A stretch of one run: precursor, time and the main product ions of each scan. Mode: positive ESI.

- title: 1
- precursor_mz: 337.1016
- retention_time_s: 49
mz;Intensity
146.084;857
223.097;897
279.966;999
304.273;694
314.230;734
335.223;795

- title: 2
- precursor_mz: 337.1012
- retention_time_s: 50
mz;Intensity
139.116;148
153.013;180
169.038;238
170.095;233
202.963;222
227.086;201
235.055;259
247.110;254
263.870;259
275.991;248
281.103;275
286.080;190
299.160;180
300.080;243
335.169;137
337.102;999

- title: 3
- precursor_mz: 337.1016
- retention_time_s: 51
mz;Intensity
106.076;142
176.999;82
225.078;122
242.070;82
318.251;68
335.205;108
337.106;999

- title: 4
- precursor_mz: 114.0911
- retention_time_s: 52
mz;Intensity
98.242;260
101.069;57
114.089;999

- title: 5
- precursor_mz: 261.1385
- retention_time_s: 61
mz;Intensity
87.102;807
130.072;999
132.103;941
144.907;672
188.068;922
195.969;634
244.905;615
245.136;634
261.139;768

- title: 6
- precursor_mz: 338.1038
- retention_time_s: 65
mz;Intensity
152.120;264
185.105;301
191.187;220
199.063;279
208.021;140
214.119;279
225.113;360
229.115;213
230.866;213
249.050;279
271.047;279
292.788;286
301.958;411
319.150;257
321.319;360
336.226;228
336.263;176
338.108;999

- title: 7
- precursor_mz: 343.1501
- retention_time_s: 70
mz;Intensity
99.106;500
101.966;539
105.036;280
105.076;400
107.040;390
163.045;330
163.077;999
164.075;380
200.061;460
207.089;370
217.036;470
231.169;450
233.085;709
259.046;280
321.037;350
328.116;280
341.094;260
341.256;340

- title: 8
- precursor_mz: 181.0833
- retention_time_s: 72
mz;Intensity
95.975;352
97.970;287
113.962;262
115.942;205
119.083;369
121.831;508
124.056;385
125.831;426
139.964;180
141.958;999
145.930;254
158.976;311
179.071;385

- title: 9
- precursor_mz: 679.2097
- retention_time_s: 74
mz;Intensity
257.070;269
337.104;462
365.082;220
365.133;999
366.007;227
366.142;317
477.021;303
478.095;413
520.586;234
524.713;393
536.519;262
558.537;276
591.261;255
611.240;303
625.539;310
632.963;234
661.463;269
673.836;241

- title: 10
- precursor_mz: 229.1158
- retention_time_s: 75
mz;Intensity
118.090;458
159.144;495
166.062;383
167.919;280
174.981;373
183.111;112
183.152;430
186.948;439
211.107;551
227.085;280
229.120;999

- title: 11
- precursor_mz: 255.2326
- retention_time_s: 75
mz;Intensity
77.071;120
121.101;679
122.952;619
125.987;799
153.054;739
159.081;779
166.206;799
167.018;879
200.126;120
215.017;619
220.217;999

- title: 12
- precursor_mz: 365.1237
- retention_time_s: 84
mz;Intensity
184.966;433
192.808;678
199.152;830
205.103;471
207.178;641
229.088;754
234.280;188
269.747;453
273.878;546
315.183;999
319.153;698
321.215;678
344.354;283
363.141;905

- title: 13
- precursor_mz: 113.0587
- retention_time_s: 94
mz;Intensity
97.001;872
98.499;999
99.395;726

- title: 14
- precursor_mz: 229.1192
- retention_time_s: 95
mz;Intensity
86.101;511
120.076;644
159.966;555
171.151;189
183.115;344
198.773;366
209.153;400
211.984;555
229.122;999

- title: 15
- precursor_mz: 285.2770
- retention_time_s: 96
mz;Intensity
121.101;298
159.136;432
162.983;283
188.070;350
199.071;276
239.195;313
283.021;246
283.178;343
285.279;999

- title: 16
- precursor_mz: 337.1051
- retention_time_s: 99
mz;Intensity
139.116;83
164.920;88
175.081;94
184.169;81
198.115;86
216.944;79
245.036;73
260.065;90
261.106;79
266.930;94
275.901;96
279.197;98
279.247;107
293.022;83
296.134;98
296.840;105
335.233;156
337.106;999

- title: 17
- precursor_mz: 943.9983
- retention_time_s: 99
mz;Intensity
190.151;235
364.895;235
400.930;284
518.820;309
576.931;81
603.915;244
742.957;227
790.601;260
796.735;211
862.610;219
943.991;999

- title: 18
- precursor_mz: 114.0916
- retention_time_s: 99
mz;Intensity
113.024;217
113.073;265
113.841;126
114.091;999
114.138;66

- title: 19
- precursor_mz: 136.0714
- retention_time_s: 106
mz;Intensity
120.047;999
136.071;640

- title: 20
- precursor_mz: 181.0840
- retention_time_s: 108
mz;Intensity
97.973;251
141.960;999
142.961;245
143.955;182
147.076;352
156.972;283
159.971;226
165.058;371

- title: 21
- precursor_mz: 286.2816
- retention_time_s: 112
mz;Intensity
130.007;755
153.131;821
158.129;710
187.179;932
194.010;644
206.025;644
223.133;910
251.124;999
282.088;843
282.948;866

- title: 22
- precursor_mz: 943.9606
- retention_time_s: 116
mz;Intensity
134.880;106
307.884;128
477.873;659
497.995;829
499.662;467
603.871;701
631.386;531
715.461;913
718.056;786
735.953;595
760.555;637
839.508;595
840.524;744
849.433;999
850.193;659
890.114;489
902.831;467

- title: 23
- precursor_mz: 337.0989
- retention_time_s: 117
mz;Intensity
101.986;142
105.031;80
173.052;191
195.944;62
220.217;31
251.923;123
267.168;117
277.912;86
278.224;105
289.094;114
303.256;105
320.146;83
335.229;133
337.102;999

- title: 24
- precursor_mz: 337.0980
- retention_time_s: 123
mz;Intensity
124.102;999
125.983;694
145.099;558
163.108;389
179.001;575
181.041;542
212.906;660
215.820;575
216.031;711
223.097;711
259.193;694
259.882;558
278.180;660
291.131;508
307.119;457
311.189;609
315.141;423
335.220;592

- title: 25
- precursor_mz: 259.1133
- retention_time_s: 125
mz;Intensity
122.104;856
169.981;836
187.166;999
194.057;979
198.109;632
241.046;754
244.118;489
257.235;673

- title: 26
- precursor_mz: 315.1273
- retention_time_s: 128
mz;Intensity
105.037;189
126.963;250
149.060;999
150.064;244
151.850;150
247.022;300
265.012;72
300.045;333
300.162;144
303.194;166
313.084;222

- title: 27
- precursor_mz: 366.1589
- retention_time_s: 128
mz;Intensity
91.998;372
217.986;508
221.115;542
243.108;999
245.239;406
280.852;102
282.084;406
299.122;135
301.156;965
304.252;593
324.172;694
325.165;508
326.056;711
339.757;576
348.942;779
357.993;423
358.819;593
360.899;288

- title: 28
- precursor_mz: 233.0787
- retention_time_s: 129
mz;Intensity
113.962;760
120.091;999
158.961;782
173.101;803
191.950;586
192.980;391
197.046;955
197.135;413
206.002;564
211.990;999
219.060;564
231.023;543
231.135;651

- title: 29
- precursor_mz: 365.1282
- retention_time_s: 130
mz;Intensity
145.102;711
165.883;711
168.991;692
178.915;653
187.934;846
196.100;961
211.060;807
215.779;730
244.112;653
248.861;749
263.908;730
269.038;999
313.152;884
319.111;634
328.032;788
329.183;615
339.214;634
358.819;653

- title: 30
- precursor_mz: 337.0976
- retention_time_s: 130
mz;Intensity
112.043;832
147.983;749
204.255;354
211.003;916
230.951;749
240.058;687
251.897;125
251.951;999
254.094;958
261.763;458
301.156;978
331.205;624
335.212;749

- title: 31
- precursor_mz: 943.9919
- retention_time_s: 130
mz;Intensity
110.111;568
168.799;98
451.058;431
456.987;764
489.054;999
493.740;744
504.934;725
505.314;803
617.377;568
656.772;803
728.134;725
787.152;705
829.464;627
839.030;823
919.611;627

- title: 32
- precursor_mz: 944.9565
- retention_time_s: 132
mz;Intensity
193.176;508
267.148;726
325.015;526
482.929;799
544.389;381
611.840;472
690.240;327
694.183;781
716.702;726
750.958;853
789.600;309
810.973;454
867.387;454
868.472;654
868.513;182
905.086;999
937.953;599
942.830;309

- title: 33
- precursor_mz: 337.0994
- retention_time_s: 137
mz;Intensity
130.066;70
130.916;74
173.091;80
180.864;76
204.932;72
223.091;67
225.102;52
252.811;43
253.974;96
290.083;65
292.233;115
307.817;33
313.976;124
315.212;43
320.998;87
325.679;63
335.052;56
337.104;999

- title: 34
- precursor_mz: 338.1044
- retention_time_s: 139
mz;Intensity
221.216;557
232.945;410
236.084;999
237.079;426
244.986;589
279.809;475
286.932;475
303.298;540
309.275;458
313.349;868
330.202;508
338.105;786

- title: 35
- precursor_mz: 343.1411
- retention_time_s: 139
mz;Intensity
93.921;113
105.033;231
129.121;236
163.078;999
164.073;187
282.018;251
294.831;187
313.208;221
322.858;167
331.212;202
340.980;118
341.369;138

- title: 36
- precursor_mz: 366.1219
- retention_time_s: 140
mz;Intensity
117.920;999
199.878;768
250.856;595
281.136;480
324.172;711
324.224;730
325.057;461
341.244;807
355.126;346
358.886;653
363.353;500
364.272;231

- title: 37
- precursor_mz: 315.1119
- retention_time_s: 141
mz;Intensity
149.061;999
150.063;231
209.058;330
209.905;363
225.117;256
245.067;264
252.080;289
260.286;41

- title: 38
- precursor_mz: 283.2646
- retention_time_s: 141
mz;Intensity
135.119;799
145.116;166
155.177;749
174.978;666
223.100;749
225.221;849
227.155;666
227.206;999
233.030;816
248.240;682
249.034;533
266.267;633
281.139;516

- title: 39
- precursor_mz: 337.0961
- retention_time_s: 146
mz;Intensity
146.028;586
161.106;890
204.022;999
213.209;239
224.866;955
245.082;109
321.294;933
324.387;803

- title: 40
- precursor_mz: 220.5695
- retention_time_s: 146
mz;Intensity
123.001;421
130.007;421
131.071;189
142.099;410
186.165;579
205.069;463
218.106;999

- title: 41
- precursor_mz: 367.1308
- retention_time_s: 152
mz;Intensity
88.085;225
109.110;24
142.042;191
146.069;215
169.126;166
231.992;78
237.128;201
257.136;191
321.137;255
323.248;113
344.210;186
350.300;186
351.295;304
364.055;176
364.994;147
365.062;108
365.137;999

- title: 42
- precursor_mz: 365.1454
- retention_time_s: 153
mz;Intensity
185.088;999
207.069;795
227.071;832
229.073;685
235.018;814
239.238;814
245.928;703
294.076;888
299.008;814
303.124;888
317.108;888
318.897;722
324.767;962
329.176;888
331.752;685
336.719;943
344.894;795
363.171;703

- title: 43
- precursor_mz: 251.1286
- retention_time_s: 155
mz;Intensity
95.088;424
100.901;408
159.076;264
193.968;320
205.083;96
206.082;296
208.018;288
208.104;368
208.248;144
225.885;304
227.957;376
229.046;312
234.930;232
235.058;336
249.069;328
249.103;320
249.154;551
251.125;999

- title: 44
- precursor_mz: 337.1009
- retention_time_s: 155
mz;Intensity
134.830;999
136.883;593
139.036;577
172.061;671
178.889;546
210.078;640
231.096;655
242.950;687
244.996;671
257.245;609
258.309;624
260.810;671
262.023;921
275.330;531
289.104;515
298.155;624
335.158;624
335.190;546

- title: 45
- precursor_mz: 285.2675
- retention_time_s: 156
mz;Intensity
117.089;423
207.806;489
208.101;347
212.863;369
228.059;315
244.996;510
253.194;315
260.075;575
273.098;412
276.877;54
283.098;195
283.151;999
283.209;434

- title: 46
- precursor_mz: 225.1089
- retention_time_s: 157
mz;Intensity
141.052;387
154.954;479
154.983;357
167.102;530
171.985;377
180.131;479
182.950;469
191.063;520
203.124;387
206.073;520
207.110;469
207.782;550
207.989;540
209.159;510
213.069;510
217.044;479
223.093;999
225.111;734

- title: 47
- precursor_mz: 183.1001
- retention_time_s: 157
mz;Intensity
90.871;221
113.964;328
116.975;335
118.940;371
119.083;350
123.042;328
139.929;300
139.967;271
141.963;457
142.959;307
153.054;350
156.098;243
159.968;321
160.972;185
163.060;221
181.075;228
183.100;999

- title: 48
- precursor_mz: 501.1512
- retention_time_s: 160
mz;Intensity
209.081;445
221.133;326
259.096;317
276.142;346
283.152;485
285.057;406
288.099;257
302.189;336
309.019;425
319.028;465
337.117;376
340.065;475
343.114;475
360.139;307
424.107;346
498.251;297
499.220;514
501.158;999

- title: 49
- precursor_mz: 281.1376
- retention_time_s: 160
mz;Intensity
109.099;785
110.973;528
121.028;685
132.013;385
141.012;885
219.125;657
223.101;671
223.135;742
227.770;999
239.060;585
240.027;557
248.070;400
262.252;342
263.152;342
265.148;414
265.251;557
267.132;928
281.141;614

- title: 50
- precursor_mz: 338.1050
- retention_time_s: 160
mz;Intensity
149.004;372
178.232;382
188.947;284
212.137;470
258.146;500
288.231;118
288.258;284
292.089;127
311.192;451
319.064;274
327.221;343
333.240;431
335.868;274
336.185;294
336.233;362
338.108;999

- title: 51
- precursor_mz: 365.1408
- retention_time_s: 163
mz;Intensity
206.868;79
238.079;70
245.117;69
261.724;53
307.175;81
308.121;89
313.757;50
331.114;96
341.233;55
346.682;46
359.237;89
362.671;70
363.069;45
363.098;63
363.168;75
363.198;81
363.247;57
365.136;999

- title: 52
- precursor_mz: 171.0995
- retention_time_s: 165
mz;Intensity
106.076;322
117.020;278
118.927;133
141.057;335
150.058;209
151.081;240
168.815;202
169.057;266
169.079;278
171.099;999

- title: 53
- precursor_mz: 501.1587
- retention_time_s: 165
mz;Intensity
212.822;85
241.145;367
245.127;213
259.093;359
261.067;205
290.962;333
304.026;290
354.227;316
356.316;384
368.184;316
407.164;367
409.037;359
419.028;282
420.121;213
431.985;222
442.020;384
459.654;410
501.159;999

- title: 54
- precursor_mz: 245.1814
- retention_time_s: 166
mz;Intensity
105.066;371
132.112;380
163.912;336
180.158;407
185.056;354
198.129;486
199.172;221
200.193;300
203.133;460
206.088;327
207.126;274
217.082;274
226.151;354
227.940;513
229.115;389
230.077;371
243.145;300
245.185;999

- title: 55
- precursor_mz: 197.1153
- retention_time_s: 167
mz;Intensity
78.986;73
107.015;336
119.096;354
121.891;445
135.077;390
135.117;454
136.076;400
140.040;154
154.991;309
156.960;300
157.162;336
174.973;390
179.078;318
180.062;291
181.121;390
195.093;999
197.115;608

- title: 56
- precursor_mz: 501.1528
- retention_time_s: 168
mz;Intensity
157.102;886
166.103;935
195.963;709
259.061;806
269.002;741
272.119;741
327.124;870
331.988;757
348.191;725
353.051;725
365.127;757
386.051;741
391.132;757
393.000;999
407.931;967
409.907;870
463.910;806
499.209;773

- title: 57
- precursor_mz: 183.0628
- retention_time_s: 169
mz;Intensity
94.100;476
97.972;571
110.000;476
110.038;650
123.047;793
123.087;761
133.077;619
136.071;698
137.095;523
139.042;729
141.965;523
142.981;555
153.055;999
159.964;809
160.970;412
167.105;523
181.084;587
181.175;476

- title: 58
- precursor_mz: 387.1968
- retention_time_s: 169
mz;Intensity
107.085;328
128.951;275
169.058;214
200.999;236
207.138;999
232.019;336
246.150;320
254.145;313
264.306;267
269.068;259
287.955;236
289.053;359
297.115;366
300.152;320
371.069;290
371.211;259
385.118;381
385.179;381

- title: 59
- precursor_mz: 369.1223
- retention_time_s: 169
mz;Intensity
129.107;832
166.083;450
232.247;616
262.104;849
271.063;633
273.111;533
295.050;516
311.112;716
320.103;999
334.214;716
348.708;666
350.204;599
359.120;899
366.123;666
367.145;766
367.154;699
367.170;782
367.218;766

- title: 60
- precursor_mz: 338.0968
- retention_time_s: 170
mz;Intensity
98.973;571
204.055;414
208.041;642
211.124;471
253.048;371
266.049;842
274.913;371
278.187;999
280.135;657
295.190;471
297.049;485
301.180;542
303.121;371
312.057;471
313.147;528
319.292;571
326.689;685
336.178;500

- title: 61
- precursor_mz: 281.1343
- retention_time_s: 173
mz;Intensity
114.110;530
119.090;530
153.063;764
159.121;543
179.907;518
189.221;567
191.153;518
200.996;629
221.003;592
241.073;641
259.068;690
259.827;666
261.080;703
264.794;629
268.065;925
270.044;592
279.090;999
279.124;678

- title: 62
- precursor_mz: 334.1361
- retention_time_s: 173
mz;Intensity
96.977;586
105.037;599
134.931;546
137.053;506
149.060;613
167.069;506
173.125;999
181.049;679
187.103;679
188.070;586
191.085;519
205.101;679
231.126;599
261.173;493
276.076;679
319.192;493
332.150;586
334.141;813

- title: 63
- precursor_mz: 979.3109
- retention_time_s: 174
mz;Intensity
193.090;200
452.166;254
501.156;999
502.157;486
517.112;177
527.538;200
580.104;168
736.783;177
738.211;177
743.204;177
755.665;200
759.593;173
802.266;218
823.037;200
845.642;232
881.233;218
893.167;245
949.955;186

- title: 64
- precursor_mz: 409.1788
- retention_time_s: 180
mz;Intensity
124.043;567
136.078;594
174.130;594
181.046;716
181.100;553
192.088;675
199.066;675
202.827;581
225.120;513
261.161;567
263.123;513
271.053;513
278.171;999
295.054;662
301.865;527
323.159;567
327.255;581
397.158;662

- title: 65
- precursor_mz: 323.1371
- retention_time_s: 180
mz;Intensity
118.043;906
120.028;814
124.049;555
153.077;574
169.051;777
201.132;685
206.048;555
206.099;721
209.062;999
264.986;389
271.099;666
271.125;592
284.158;703
285.283;444
299.095;537
299.935;333
308.094;962
321.123;758

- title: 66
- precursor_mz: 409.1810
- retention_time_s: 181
mz;Intensity
123.043;386
133.033;277
136.062;453
153.035;277
195.101;269
201.064;395
219.034;420
223.088;428
241.142;327
250.069;311
250.944;269
263.999;453
267.031;353
278.160;361
336.102;336
341.167;403
355.111;269
409.183;999

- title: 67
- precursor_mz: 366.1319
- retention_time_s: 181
mz;Intensity
109.057;263
114.096;282
119.051;295
139.859;263
143.099;263
175.045;327
201.126;563
219.214;282
231.841;275
251.064;263
252.043;390
265.142;282
267.090;275
333.186;384
344.902;378
351.143;301
364.090;282
366.136;999

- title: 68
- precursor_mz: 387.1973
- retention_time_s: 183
mz;Intensity
93.070;236
121.103;281
149.102;460
159.117;292
163.118;286
177.121;247
186.010;281
189.132;241
204.070;275
207.140;999
209.154;331
280.136;236
283.002;241
286.192;253
302.142;275
318.099;286
328.152;292
385.270;253

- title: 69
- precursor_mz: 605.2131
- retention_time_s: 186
mz;Intensity
190.134;244
233.060;268
235.070;305
250.119;238
281.133;329
337.113;292
345.315;292
357.049;274
394.070;353
407.163;268
479.192;274
489.239;238
518.970;353
548.180;250
549.695;268
587.265;256
603.212;420
605.209;999

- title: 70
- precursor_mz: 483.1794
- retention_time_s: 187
mz;Intensity
137.057;632
151.042;531
181.050;999
197.065;493
199.065;506
213.104;683
255.111;645
269.025;531
270.149;569
295.169;531
319.072;632
319.114;569
338.134;632
351.848;670
370.184;531
400.202;480
419.823;519
440.327;480

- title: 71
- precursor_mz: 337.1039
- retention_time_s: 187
mz;Intensity
94.073;134
142.899;94
167.082;137
181.054;152
199.141;70
203.090;134
216.974;110
221.154;134
255.836;104
298.066;161
301.166;161
301.923;67
305.100;177
315.123;73
319.680;110
321.176;116
335.139;149
337.104;999

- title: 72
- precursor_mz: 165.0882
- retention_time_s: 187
mz;Intensity
107.089;880
109.056;952
116.923;785
119.978;999

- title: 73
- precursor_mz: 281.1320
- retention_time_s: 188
mz;Intensity
119.851;697
120.084;710
121.093;657
124.076;592
131.091;592
189.082;565
193.168;578
226.101;749
233.127;618
239.242;605
243.115;657
250.081;710
251.077;578
265.139;999
267.090;802
274.086;618
279.096;618
279.171;999

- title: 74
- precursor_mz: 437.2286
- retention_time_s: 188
mz;Intensity
84.995;804
106.062;956
113.964;912
119.085;825
132.944;782
156.066;825
198.084;934
215.064;934
239.159;912
267.158;869
271.011;978
295.067;869
300.145;978
341.234;956
346.071;847
392.152;999
401.134;804
401.162;912

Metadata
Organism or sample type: Homo sapiens
MS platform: maXis
Study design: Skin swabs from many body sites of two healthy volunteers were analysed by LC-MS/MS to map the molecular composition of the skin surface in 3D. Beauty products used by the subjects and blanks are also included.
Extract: ethanol-water (1:1)
Method: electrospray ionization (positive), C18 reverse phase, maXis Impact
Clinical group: healthy
Material: skin swab
Data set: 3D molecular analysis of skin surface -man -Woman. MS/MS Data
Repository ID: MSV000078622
